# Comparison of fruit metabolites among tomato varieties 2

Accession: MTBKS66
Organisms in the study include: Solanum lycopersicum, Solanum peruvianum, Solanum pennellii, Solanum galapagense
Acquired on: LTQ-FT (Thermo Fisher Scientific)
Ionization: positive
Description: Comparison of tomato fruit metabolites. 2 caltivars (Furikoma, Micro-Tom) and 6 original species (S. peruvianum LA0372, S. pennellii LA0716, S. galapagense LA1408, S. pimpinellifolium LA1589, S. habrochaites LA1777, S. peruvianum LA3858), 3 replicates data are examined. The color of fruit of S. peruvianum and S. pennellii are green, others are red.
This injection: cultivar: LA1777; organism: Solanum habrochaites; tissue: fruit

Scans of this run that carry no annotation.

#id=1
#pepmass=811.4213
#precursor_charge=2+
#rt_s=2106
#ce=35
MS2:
    666.2241 <12>
    680.2228 <49>
    680.9724 <13>
    722.7362 <11>
    723.4946 <7>
    728.0694 <5>
    736.7680 <100>
    737.4584 <31>
    788.3627 <17>
    789.0440 <6>
    793.5692 <12>
    802.0539 <6>
    1065.4966 <5>
    1066.4934 <8>
    1164.4908 <7>
    1165.5181 <17>
    1166.5016 <6>
    1222.4796 <7>
//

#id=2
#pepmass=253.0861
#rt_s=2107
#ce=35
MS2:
    119.0692 <4>
    129.0708 <8>
    147.1265 <4>
    151.0801 <100>
    152.0087 <5>
    155.0929 <4>
    179.1025 <6>
    197.1836 <5>
    207.1209 <8>
    217.0935 <3>
    225.1822 <6>
    235.1708 <54>
    238.1074 <9>
    239.1386 <8>
//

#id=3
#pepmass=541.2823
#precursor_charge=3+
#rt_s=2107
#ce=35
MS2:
    491.3641 <14>
    497.8321 <5>
    509.7123 <8>
    525.4725 <4>
    680.0821 <3>
    736.5275 <100>
    737.4030 <3>
//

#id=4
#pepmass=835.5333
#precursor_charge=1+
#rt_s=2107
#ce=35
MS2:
    472.2260 <7>
    553.5037 <10>
    682.2083 <23>
    682.8906 <9>
    696.3710 <87>
    697.3793 <7>
    739.1509 <24>
    744.0941 <11>
    752.7001 <93>
    753.7171 <22>
    794.3674 <61>
    795.1469 <19>
    802.7859 <100>
    803.5253 <52>
    809.3481 <6>
    817.1413 <26>
    817.8262 <15>
    826.3788 <13>
//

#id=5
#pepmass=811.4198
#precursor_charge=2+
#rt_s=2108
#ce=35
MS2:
    666.2019 <13>
    680.1911 <40>
    680.9505 <17>
    722.9942 <17>
    728.1052 <6>
    736.4438 <25>
    737.0441 <100>
    738.0107 <5>
    788.5137 <23>
    793.6179 <10>
    794.5149 <3>
    1065.3540 <5>
    1066.4604 <8>
    1164.5142 <8>
    1165.4377 <20>
    1166.5477 <6>
    1221.5159 <4>
    1222.5251 <7>
//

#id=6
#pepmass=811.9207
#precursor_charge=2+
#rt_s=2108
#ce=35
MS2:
    666.1331 <12>
    666.9797 <12>
    680.1760 <30>
    680.9204 <57>
    723.3629 <19>
    736.9195 <72>
    737.5551 <100>
    738.4562 <5>
    789.0170 <28>
    794.1791 <16>
    1066.5620 <6>
    1067.4670 <7>
    1164.5214 <8>
    1165.5690 <12>
    1166.5090 <18>
    1221.4692 <4>
    1222.5618 <4>
    1223.5183 <10>
//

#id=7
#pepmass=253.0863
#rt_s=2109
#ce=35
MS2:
    151.0908 <100>
    167.0749 <3>
    169.0546 <3>
    217.1495 <4>
    225.2547 <15>
    238.1839 <16>
    239.0369 <6>
//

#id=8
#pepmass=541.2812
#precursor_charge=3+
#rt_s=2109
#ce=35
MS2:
    491.4496 <11>
    497.8685 <3>
    509.7092 <8>
    525.6584 <6>
    680.0231 <5>
    736.4890 <100>
//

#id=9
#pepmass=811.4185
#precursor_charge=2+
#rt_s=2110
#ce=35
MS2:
    666.4880 <13>
    680.2162 <48>
    680.9310 <22>
    722.7125 <12>
    723.5325 <5>
    728.0823 <6>
    736.3341 <16>
    736.9795 <100>
    737.8658 <5>
    788.3046 <16>
    788.9694 <8>
    793.5982 <10>
    802.0557 <5>
    1066.5344 <7>
    1164.5225 <9>
    1165.5677 <18>
    1166.5547 <6>
    1222.5325 <9>
//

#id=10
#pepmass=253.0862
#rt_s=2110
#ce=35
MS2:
    129.1517 <6>
    151.1344 <100>
    152.1097 <3>
    175.0569 <4>
    179.2297 <4>
    199.2329 <5>
    207.1525 <5>
    225.1380 <11>
    225.9700 <4>
    235.1233 <34>
    238.2048 <16>
    239.1123 <4>
//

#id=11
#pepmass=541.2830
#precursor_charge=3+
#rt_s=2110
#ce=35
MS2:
    491.3167 <11>
    497.8290 <4>
    509.7575 <11>
    525.7104 <5>
    680.1031 <5>
    736.5213 <100>
//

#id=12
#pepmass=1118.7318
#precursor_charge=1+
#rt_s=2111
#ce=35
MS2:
    761.6776 <52>
    807.5513 <39>
    831.4868 <28>
    840.3057 <45>
    842.5945 <29>
    865.4056 <100>
    1008.8694 <26>
    1056.6951 <44>
    1076.7441 <29>
    1100.5039 <79>
//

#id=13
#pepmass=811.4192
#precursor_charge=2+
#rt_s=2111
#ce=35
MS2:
    308.1247 <4>
    666.5562 <13>
    680.2660 <50>
    681.0451 <16>
    722.7444 <12>
    723.5590 <8>
    736.7653 <100>
    737.4811 <34>
    788.5526 <21>
    793.6432 <15>
    794.5380 <4>
    802.0308 <5>
    1066.4348 <8>
    1164.4111 <5>
    1165.5168 <22>
    1166.6067 <5>
    1221.5713 <4>
    1222.5261 <9>
//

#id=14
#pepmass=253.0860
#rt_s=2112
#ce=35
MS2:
    151.0913 <100>
    152.1113 <4>
    179.1738 <5>
    197.1544 <6>
    211.0199 <4>
    217.1735 <3>
    225.1402 <10>
    235.2021 <33>
    238.1443 <16>
//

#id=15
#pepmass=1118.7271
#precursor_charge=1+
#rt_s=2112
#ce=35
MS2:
    356.9521 <42>
    572.4824 <33>
    664.9385 <51>
    731.4863 <43>
    810.7205 <100>
    1032.3126 <16>
//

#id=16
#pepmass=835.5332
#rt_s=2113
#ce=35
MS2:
    472.2574 <5>
    682.4343 <11>
    687.5342 <4>
    696.1826 <31>
    696.8612 <27>
    739.0098 <16>
    752.7241 <54>
    753.5211 <17>
    780.9498 <4>
    794.1852 <41>
    794.9833 <14>
    802.8041 <100>
    803.4050 <25>
    804.0605 <14>
    812.3618 <6>
    817.1602 <18>
    818.3384 <7>
    826.0538 <17>
//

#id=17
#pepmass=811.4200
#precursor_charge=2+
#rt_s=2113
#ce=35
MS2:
    666.2651 <15>
    667.0068 <5>
    680.2394 <50>
    681.1140 <15>
    722.7869 <15>
    723.4429 <7>
    728.5912 <5>
    736.7930 <100>
    737.4633 <34>
    788.4587 <23>
    793.3174 <9>
    794.0140 <9>
    801.9998 <6>
    1066.4475 <8>
    1164.5743 <8>
    1165.4912 <20>
    1166.4924 <7>
    1222.5920 <8>
//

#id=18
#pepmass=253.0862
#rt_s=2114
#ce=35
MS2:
    129.0560 <8>
    151.1489 <100>
    152.1550 <5>
    167.2112 <6>
    179.0667 <5>
    193.8006 <3>
    197.0650 <7>
    221.0721 <4>
    225.1510 <8>
    235.1464 <23>
    238.1350 <22>
    239.2531 <7>
    243.8783 <4>
//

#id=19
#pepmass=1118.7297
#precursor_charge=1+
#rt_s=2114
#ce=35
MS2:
    356.9157 <70>
    590.2950 <25>
    666.2662 <50>
    786.2228 <46>
    843.2242 <54>
    923.7329 <20>
    956.2391 <14>
    1032.4021 <100>
    1082.8669 <55>
    1086.7039 <20>
//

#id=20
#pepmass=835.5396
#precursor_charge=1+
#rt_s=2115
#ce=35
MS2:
    682.1328 <7>
    682.8090 <4>
    696.3829 <42>
    697.1269 <8>
    730.2941 <4>
    739.0469 <9>
    744.2482 <3>
    752.8866 <38>
    753.8378 <15>
    794.4349 <42>
    803.0008 <100>
    803.9650 <11>
    811.5801 <4>
    817.5790 <22>
    818.6470 <3>
    821.4999 <4>
    826.0365 <4>
    826.9316 <4>
//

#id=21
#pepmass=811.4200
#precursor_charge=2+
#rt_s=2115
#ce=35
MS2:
    666.5320 <12>
    680.3232 <49>
    681.4418 <3>
    722.9617 <14>
    728.1582 <4>
    736.9083 <100>
    737.9771 <5>
    788.4756 <18>
    793.9698 <6>
    802.1531 <3>
    1066.3950 <6>
    1164.6301 <8>
    1165.5376 <14>
    1166.4921 <4>
    1221.4896 <3>
    1222.5211 <5>
//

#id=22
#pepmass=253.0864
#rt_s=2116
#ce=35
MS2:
    127.0173 <4>
    129.0477 <8>
    151.1210 <100>
    152.1754 <12>
    179.1975 <4>
    197.0979 <10>
    225.2422 <6>
    235.1319 <15>
    238.2085 <7>
    239.1567 <5>
//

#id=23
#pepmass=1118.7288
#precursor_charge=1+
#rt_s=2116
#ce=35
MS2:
    486.2461 <27>
    667.4197 <42>
    682.3735 <28>
    748.5204 <14>
    838.1555 <21>
    860.2205 <31>
    956.2864 <36>
    1028.3669 <74>
    1071.7666 <41>
    1100.4143 <100>
//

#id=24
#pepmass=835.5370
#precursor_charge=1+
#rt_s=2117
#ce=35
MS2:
    473.1618 <3>
    554.0466 <4>
    681.5417 <6>
    682.3928 <11>
    696.2521 <53>
    738.8572 <17>
    752.7845 <46>
    753.5209 <13>
    780.7415 <4>
    793.7424 <8>
    794.5336 <42>
    795.4508 <3>
    802.9167 <100>
    803.7776 <11>
    817.4111 <24>
    818.4904 <8>
    821.0621 <4>
    826.2375 <16>
//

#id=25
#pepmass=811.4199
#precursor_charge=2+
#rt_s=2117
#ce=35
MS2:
    665.9473 <6>
    666.5769 <11>
    680.2479 <51>
    680.9580 <17>
    722.9644 <16>
    728.5187 <5>
    736.7863 <100>
    737.4719 <32>
    788.4570 <23>
    793.6505 <12>
    794.5093 <5>
    802.0886 <5>
    995.3766 <4>
    1066.5249 <6>
    1164.6173 <11>
    1165.5403 <16>
    1166.4910 <7>
    1222.5554 <10>
//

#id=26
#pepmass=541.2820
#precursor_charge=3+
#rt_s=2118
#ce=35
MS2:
    491.3707 <11>
    497.9821 <5>
    509.7010 <11>
    525.4732 <5>
    680.0240 <6>
    736.5156 <100>
//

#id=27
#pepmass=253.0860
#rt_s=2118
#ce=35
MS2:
    122.9138 <4>
    129.1052 <8>
    151.0463 <100>
    152.1046 <5>
    166.8933 <4>
    185.0945 <4>
    197.1414 <6>
    225.2816 <10>
    235.1516 <15>
    238.2222 <13>
    239.1645 <4>
//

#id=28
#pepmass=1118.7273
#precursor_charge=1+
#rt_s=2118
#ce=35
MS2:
    416.2054 <78>
    605.3517 <26>
    609.6379 <35>
    714.5791 <73>
    830.9081 <68>
    844.2239 <99>
    953.8737 <100>
    988.8029 <98>
    1018.4460 <33>
    1032.3258 <49>
    1059.2322 <66>
    1100.5658 <80>
//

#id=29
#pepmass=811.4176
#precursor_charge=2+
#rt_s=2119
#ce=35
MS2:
    666.1907 <11>
    666.9013 <3>
    679.8139 <8>
    680.4364 <36>
    722.9310 <13>
    728.1871 <4>
    736.8938 <100>
    738.0623 <5>
    788.2717 <9>
    789.1636 <6>
    793.5981 <5>
    1066.4102 <7>
    1164.4615 <5>
    1165.5439 <16>
    1166.5758 <4>
    1222.5466 <4>
//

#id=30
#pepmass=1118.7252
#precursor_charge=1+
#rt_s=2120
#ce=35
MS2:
    504.5988 <14>
    534.4075 <77>
    648.8029 <60>
    763.7112 <14>
    908.9230 <33>
    1003.6042 <44>
    1012.5105 <46>
    1031.3313 <14>
    1050.5507 <54>
    1060.5918 <21>
    1100.1381 <25>
    1100.7900 <100>
//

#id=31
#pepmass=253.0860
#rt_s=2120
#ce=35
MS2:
    96.1337 <3>
    103.0777 <8>
    127.0382 <4>
    129.0146 <11>
    150.9942 <100>
    152.0919 <8>
    165.0501 <3>
    169.1669 <5>
    179.1410 <3>
    197.0792 <7>
    207.0872 <7>
    223.0729 <5>
    225.0129 <7>
    235.1164 <21>
    236.1004 <3>
    238.1948 <13>
//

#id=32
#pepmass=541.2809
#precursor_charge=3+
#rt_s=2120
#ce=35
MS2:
    491.3581 <16>
    497.7662 <3>
    509.7272 <11>
    525.7707 <5>
    679.8265 <3>
    736.5266 <100>
    737.3510 <4>
//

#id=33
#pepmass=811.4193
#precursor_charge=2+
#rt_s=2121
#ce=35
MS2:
    666.1895 <9>
    680.2496 <42>
    681.0167 <13>
    722.7976 <10>
    723.4066 <4>
    736.9191 <100>
    737.9271 <4>
    788.5417 <18>
    793.7083 <8>
    794.6611 <3>
    995.3810 <3>
    1065.4261 <4>
    1066.3472 <5>
    1164.4890 <6>
    1165.4843 <14>
    1166.5856 <4>
    1222.4880 <6>
//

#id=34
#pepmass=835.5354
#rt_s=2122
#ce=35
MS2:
    682.3402 <21>
    683.1080 <7>
    695.6754 <17>
    696.4319 <53>
    697.2562 <11>
    752.7918 <100>
    753.5743 <60>
    793.8572 <22>
    794.5490 <69>
    795.6459 <9>
    802.8240 <99>
    803.4464 <53>
    804.1023 <13>
    808.4521 <10>
    812.8269 <10>
    817.3865 <25>
    818.0314 <13>
    825.8481 <23>
//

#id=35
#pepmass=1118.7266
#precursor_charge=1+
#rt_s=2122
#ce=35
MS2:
    688.3049 <46>
    794.2029 <16>
    1064.4952 <42>
    1100.2393 <100>
//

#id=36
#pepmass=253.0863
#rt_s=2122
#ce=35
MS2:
    123.0513 <3>
    129.1337 <8>
    149.1490 <4>
    151.0874 <100>
    152.1357 <6>
    197.2210 <9>
    211.1600 <4>
    235.1865 <17>
    238.1103 <14>
    244.0960 <4>
//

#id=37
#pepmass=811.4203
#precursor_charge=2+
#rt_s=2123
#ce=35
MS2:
    666.2103 <13>
    667.0234 <5>
    679.7649 <12>
    680.4692 <53>
    681.4839 <4>
    722.8107 <15>
    723.7117 <5>
    727.9490 <6>
    736.7691 <100>
    737.5093 <40>
    788.4887 <22>
    793.2316 <6>
    794.0273 <9>
    1066.4681 <5>
    1164.4597 <8>
    1165.5056 <21>
    1166.5479 <6>
    1222.5596 <12>
//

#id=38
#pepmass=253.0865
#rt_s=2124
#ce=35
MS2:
    109.0799 <3>
    127.0189 <3>
    129.0069 <16>
    151.1093 <100>
    152.0082 <5>
    167.0208 <10>
    185.1427 <4>
    197.1646 <7>
    207.2179 <13>
    211.2186 <5>
    225.2645 <10>
    235.0261 <14>
    238.0802 <19>
    239.0860 <6>
//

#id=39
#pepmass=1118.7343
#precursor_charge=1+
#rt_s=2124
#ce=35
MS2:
    503.2515 <57>
    560.0425 <15>
    609.5928 <22>
    639.4131 <32>
    668.0344 <43>
    707.2402 <59>
    904.1984 <100>
    926.5177 <23>
    987.2631 <36>
    1072.6893 <32>
    1074.8309 <75>
    1100.1432 <28>
//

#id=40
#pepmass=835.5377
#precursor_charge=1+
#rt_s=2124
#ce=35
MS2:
    553.9503 <14>
    682.5333 <22>
    696.1454 <65>
    696.7860 <27>
    697.3988 <10>
    738.7868 <18>
    739.6526 <11>
    752.8755 <66>
    780.6483 <6>
    794.2463 <94>
    795.0263 <28>
    802.8480 <100>
    803.5416 <57>
    810.6329 <7>
    812.2604 <7>
    817.0456 <25>
    818.1372 <38>
    826.2983 <15>
//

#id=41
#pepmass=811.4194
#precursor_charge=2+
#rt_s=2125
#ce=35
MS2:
    666.2508 <12>
    666.9406 <5>
    680.2159 <49>
    680.9901 <13>
    722.8260 <12>
    728.1872 <5>
    736.7819 <100>
    737.4592 <34>
    788.4844 <23>
    793.9969 <10>
    802.1274 <5>
    995.5537 <4>
    1065.5042 <6>
    1066.5210 <9>
    1164.4771 <9>
    1165.4974 <19>
    1166.6146 <5>
    1222.4836 <10>
//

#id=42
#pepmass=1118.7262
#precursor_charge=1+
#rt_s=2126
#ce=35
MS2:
    499.8745 <6>
    666.1608 <86>
    675.3286 <38>
    734.1371 <58>
    858.6322 <9>
    925.9772 <43>
    1030.1698 <100>
    1032.1577 <10>
//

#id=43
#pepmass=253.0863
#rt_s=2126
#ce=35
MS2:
    103.0683 <3>
    127.0555 <3>
    128.9998 <12>
    151.0178 <100>
    159.1110 <4>
    165.2146 <6>
    167.1831 <5>
    197.1608 <4>
    207.0556 <4>
    208.1016 <4>
    222.9988 <3>
    225.0900 <10>
    235.1343 <23>
    238.1898 <21>
    239.1796 <4>
//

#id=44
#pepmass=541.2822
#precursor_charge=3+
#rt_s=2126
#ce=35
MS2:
    491.3261 <14>
    497.7966 <3>
    509.7174 <9>
    525.6080 <6>
    736.5099 <100>
//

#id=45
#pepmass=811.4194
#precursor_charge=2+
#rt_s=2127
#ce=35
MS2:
    666.3787 <21>
    680.2731 <46>
    680.9300 <12>
    723.0020 <17>
    727.8057 <4>
    728.4844 <5>
    736.7794 <100>
    737.4832 <37>
    788.5504 <29>
    793.2859 <7>
    793.9950 <8>
    994.5068 <4>
    1065.4679 <5>
    1066.4441 <8>
    1164.6313 <11>
    1165.5496 <21>
    1166.5616 <5>
    1222.4781 <10>
//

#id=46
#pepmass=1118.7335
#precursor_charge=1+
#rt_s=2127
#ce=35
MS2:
    592.3647 <36>
    607.2382 <17>
    807.9349 <43>
    857.8826 <16>
    878.8396 <39>
    956.3901 <36>
    988.7930 <44>
    1021.3229 <25>
    1086.3281 <24>
    1088.3262 <100>
//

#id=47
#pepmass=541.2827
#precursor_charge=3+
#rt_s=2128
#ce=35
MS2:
    491.3484 <13>
    497.8141 <4>
    509.6788 <7>
    525.7968 <5>
    680.0711 <4>
    736.4966 <100>
//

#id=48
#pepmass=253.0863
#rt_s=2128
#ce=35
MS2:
    107.0118 <4>
    129.0679 <11>
    151.0883 <100>
    152.0923 <7>
    197.1379 <7>
    207.0954 <3>
    225.1665 <9>
    235.1615 <15>
    238.0910 <11>
//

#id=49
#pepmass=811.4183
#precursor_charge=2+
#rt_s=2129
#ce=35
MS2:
    666.2220 <14>
    680.4030 <59>
    681.3546 <6>
    722.8395 <15>
    723.5623 <4>
    728.1058 <7>
    736.7574 <100>
    737.4858 <36>
    788.2861 <13>
    789.1177 <11>
    793.3639 <6>
    794.3141 <7>
    802.1643 <5>
    1066.4705 <9>
    1164.5499 <11>
    1165.5315 <18>
    1166.4624 <7>
    1222.4478 <7>
//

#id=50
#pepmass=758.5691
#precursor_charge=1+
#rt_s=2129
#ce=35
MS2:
    241.2375 <18>
    265.1966 <24>
    356.1899 <19>
    429.0311 <12>
    463.3972 <18>
    478.4174 <42>
    496.3990 <100>
    502.3027 <33>
    526.6689 <15>
    565.5003 <18>
    571.1907 <18>
    573.4874 <68>
    670.7991 <15>
    687.5334 <20>
    696.4517 <13>
    714.6191 <12>
    736.9519 <13>
    745.1835 <25>
//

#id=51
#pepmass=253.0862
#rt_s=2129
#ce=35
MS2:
    103.0646 <3>
    129.0918 <12>
    150.9943 <100>
    152.1552 <5>
    179.1763 <4>
    185.0356 <6>
    197.1747 <5>
    225.1756 <8>
    235.1213 <7>
    238.1100 <10>
    239.0664 <3>
//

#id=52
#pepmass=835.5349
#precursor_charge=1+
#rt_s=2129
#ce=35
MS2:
    673.6984 <5>
    682.1550 <22>
    696.2147 <44>
    696.9662 <8>
    738.8214 <11>
    752.7377 <58>
    753.5779 <26>
    772.0701 <5>
    780.8254 <4>
    785.6647 <5>
    794.2044 <34>
    794.9929 <13>
    802.9977 <100>
    803.9614 <7>
    817.4476 <12>
    818.1683 <10>
    825.7698 <9>
    826.5778 <7>
//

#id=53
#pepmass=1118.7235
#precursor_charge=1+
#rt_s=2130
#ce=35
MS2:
    583.4688 <18>
    605.2444 <11>
    704.3826 <17>
    837.5186 <100>
    942.1458 <6>
    956.7794 <10>
    1032.3972 <21>
    1060.3661 <23>
    1100.7812 <14>
//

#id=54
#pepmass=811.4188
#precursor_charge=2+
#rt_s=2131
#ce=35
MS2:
    666.4075 <17>
    680.2532 <65>
    680.9970 <19>
    722.8237 <15>
    723.5679 <5>
    728.2202 <5>
    736.7846 <100>
    737.5466 <40>
    788.2979 <16>
    789.1182 <9>
    793.7050 <10>
    802.0912 <4>
    995.5652 <7>
    1066.4619 <9>
    1164.4993 <8>
    1165.5222 <23>
    1166.4845 <7>
    1222.5625 <9>
//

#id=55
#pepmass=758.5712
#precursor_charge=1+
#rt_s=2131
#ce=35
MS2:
    221.1041 <9>
    281.0288 <10>
    309.0050 <16>
    350.6950 <8>
    411.3738 <11>
    478.3254 <21>
    496.3523 <50>
    502.3667 <100>
    507.2188 <10>
    520.1641 <17>
    573.4908 <42>
    575.5583 <13>
    577.7379 <19>
    597.6099 <13>
    654.2687 <9>
    695.8286 <14>
    722.2545 <8>
    739.6584 <12>
//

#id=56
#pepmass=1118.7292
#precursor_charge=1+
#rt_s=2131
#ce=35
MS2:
    741.4307 <82>
    890.2964 <54>
    981.3025 <96>
    986.1411 <39>
    1071.3684 <100>
    1100.5222 <51>
//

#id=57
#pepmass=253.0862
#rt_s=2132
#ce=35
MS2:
    129.0297 <10>
    151.1067 <100>
    152.0815 <4>
    183.2357 <4>
    197.1373 <7>
    211.0811 <5>
    225.0955 <15>
    235.1759 <10>
    238.1469 <15>
    239.1964 <6>
//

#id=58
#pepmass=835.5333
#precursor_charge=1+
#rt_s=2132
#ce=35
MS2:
    472.1336 <5>
    681.6987 <8>
    682.3747 <15>
    696.2350 <65>
    697.0312 <6>
    738.7824 <18>
    739.6441 <9>
    752.9606 <100>
    781.1250 <6>
    794.3256 <61>
    795.1778 <9>
    802.8136 <76>
    803.4399 <45>
    809.0212 <8>
    816.7519 <5>
    817.4250 <13>
    818.2518 <5>
    826.1312 <13>
//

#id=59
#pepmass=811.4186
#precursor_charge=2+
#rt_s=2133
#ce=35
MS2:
    666.2617 <14>
    680.2097 <47>
    680.9603 <18>
    722.7693 <15>
    723.4498 <7>
    728.0680 <5>
    736.7672 <100>
    737.5587 <32>
    788.4735 <28>
    793.1779 <5>
    794.1387 <8>
    802.0133 <4>
    1066.4976 <9>
    1164.4988 <8>
    1165.5004 <21>
    1166.5890 <6>
    1222.5388 <8>
    1223.4543 <4>
//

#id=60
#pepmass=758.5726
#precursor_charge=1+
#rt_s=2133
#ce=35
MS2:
    281.0532 <36>
    406.1968 <13>
    425.3976 <29>
    467.2998 <12>
    478.5691 <16>
    496.3777 <100>
    502.4664 <72>
    545.3349 <16>
    573.5761 <49>
    586.2470 <15>
    596.4062 <13>
    611.5105 <10>
    617.6710 <9>
    636.9216 <21>
    639.4575 <10>
    671.3368 <9>
    694.5967 <26>
    736.3099 <57>
//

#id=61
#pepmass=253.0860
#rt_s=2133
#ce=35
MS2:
    128.9315 <7>
    151.0954 <100>
    152.1648 <7>
    167.1342 <4>
    169.1094 <5>
    182.0371 <3>
    196.9918 <4>
    206.9026 <6>
    225.1808 <6>
    235.0087 <15>
    238.0603 <10>
//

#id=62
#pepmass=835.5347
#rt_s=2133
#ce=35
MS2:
    682.9399 <12>
    687.6694 <5>
    696.1396 <27>
    696.9886 <11>
    739.1738 <16>
    743.8672 <4>
    744.5610 <7>
    752.6838 <45>
    753.5815 <10>
    785.9080 <4>
    793.8434 <8>
    794.5855 <40>
    802.9908 <100>
    804.0311 <9>
    817.2883 <13>
    818.0408 <18>
    821.0417 <6>
    826.4696 <4>
//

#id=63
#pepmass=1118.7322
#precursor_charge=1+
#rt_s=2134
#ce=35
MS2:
    312.1013 <55>
    658.2096 <85>
    786.6932 <96>
    989.4137 <100>
    1060.2490 <92>
    1084.7063 <57>
    1100.4700 <57>
//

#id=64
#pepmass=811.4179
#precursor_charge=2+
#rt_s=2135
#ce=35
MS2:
    666.1559 <8>
    666.9464 <5>
    680.2430 <43>
    680.9931 <13>
    722.7538 <10>
    723.4931 <5>
    728.0694 <6>
    736.9174 <100>
    737.8861 <5>
    788.2798 <13>
    788.9634 <8>
    793.6270 <8>
    1065.4932 <4>
    1066.4785 <5>
    1164.6244 <9>
    1165.6030 <15>
    1166.6132 <4>
    1222.5430 <8>
//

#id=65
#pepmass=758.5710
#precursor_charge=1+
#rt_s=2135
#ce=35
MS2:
    309.1776 <10>
    331.1651 <10>
    366.3963 <16>
    424.7891 <10>
    478.4072 <97>
    496.4106 <47>
    502.4822 <54>
    512.1163 <22>
    528.7654 <13>
    573.4228 <100>
    640.0942 <16>
    659.5159 <18>
    660.3558 <18>
    722.2310 <9>
    724.0351 <25>
    726.5248 <19>
    737.2437 <8>
    740.3749 <37>
//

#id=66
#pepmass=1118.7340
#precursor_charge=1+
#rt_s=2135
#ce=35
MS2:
    610.3084 <77>
    661.5173 <41>
    667.6102 <50>
    837.0514 <13>
    956.6984 <61>
    959.9896 <27>
    1032.7429 <31>
    1072.2980 <21>
    1073.4912 <23>
    1082.4554 <88>
    1100.3737 <54>
    1103.1289 <100>
//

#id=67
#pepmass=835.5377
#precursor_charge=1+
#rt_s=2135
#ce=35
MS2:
    472.2589 <4>
    571.1996 <4>
    682.4601 <12>
    696.4235 <42>
    697.3771 <8>
    739.0504 <5>
    739.7425 <4>
    752.8420 <60>
    760.8026 <3>
    794.4482 <43>
    802.9935 <100>
    803.9689 <7>
    808.3665 <3>
    812.3680 <4>
    817.2027 <7>
    817.9340 <13>
    821.3062 <5>
    826.3259 <8>
//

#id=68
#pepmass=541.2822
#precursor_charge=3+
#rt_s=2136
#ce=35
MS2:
    491.3531 <12>
    498.0511 <4>
    509.7915 <10>
    525.5980 <6>
    680.0675 <5>
    736.5277 <100>
//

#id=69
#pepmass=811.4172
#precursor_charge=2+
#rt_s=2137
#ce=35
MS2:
    666.2010 <10>
    666.9667 <4>
    680.3942 <66>
    681.3674 <3>
    722.9518 <19>
    736.8062 <100>
    737.5540 <24>
    788.5247 <19>
    793.3057 <5>
    794.0977 <7>
    994.5214 <4>
    995.5248 <3>
    1065.4797 <4>
    1066.4595 <6>
    1164.5460 <7>
    1165.5312 <19>
    1166.4849 <7>
    1222.5439 <10>
//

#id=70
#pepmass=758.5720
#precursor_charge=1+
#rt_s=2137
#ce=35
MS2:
    269.1760 <10>
    422.3300 <15>
    449.3352 <12>
    478.3603 <43>
    496.2974 <85>
    498.1185 <12>
    502.4644 <89>
    520.3434 <10>
    532.2479 <21>
    537.7347 <13>
    573.5226 <73>
    575.2489 <11>
    604.3917 <19>
    619.3710 <29>
    660.6959 <25>
    666.5708 <26>
    695.1740 <30>
    740.3961 <100>
//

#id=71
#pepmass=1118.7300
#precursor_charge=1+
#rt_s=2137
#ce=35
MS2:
    800.6310 <29>
    956.0096 <31>
    977.9529 <9>
    1020.5890 <23>
    1061.6451 <10>
    1064.6694 <100>
    1100.2883 <12>
//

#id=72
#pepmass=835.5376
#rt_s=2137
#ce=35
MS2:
    472.2426 <8>
    682.3705 <7>
    687.6343 <4>
    696.2036 <31>
    696.8818 <13>
    738.7408 <5>
    739.5292 <6>
    752.9122 <65>
    753.9307 <8>
    785.6082 <6>
    794.4487 <41>
    795.4963 <5>
    802.8885 <100>
    803.7268 <19>
    809.2872 <5>
    817.1500 <18>
    818.1832 <9>
    826.1868 <5>
//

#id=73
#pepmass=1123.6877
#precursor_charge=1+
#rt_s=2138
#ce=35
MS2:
    995.6016 <6>
    1038.5491 <4>
    1065.8118 <36>
    1066.6171 <100>
    1067.5366 <3>
    1096.5673 <4>
    1105.7936 <7>
    1106.6426 <27>
//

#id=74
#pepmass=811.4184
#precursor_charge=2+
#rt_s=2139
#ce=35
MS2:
    666.2562 <13>
    667.0518 <4>
    680.3366 <58>
    681.3871 <4>
    722.9778 <16>
    728.0513 <5>
    736.4625 <24>
    737.0737 <100>
    788.4686 <23>
    793.8431 <11>
    802.0797 <5>
    995.5369 <4>
    1065.4259 <4>
    1066.4464 <8>
    1164.5308 <9>
    1165.5215 <20>
    1166.5457 <5>
    1222.5809 <9>
//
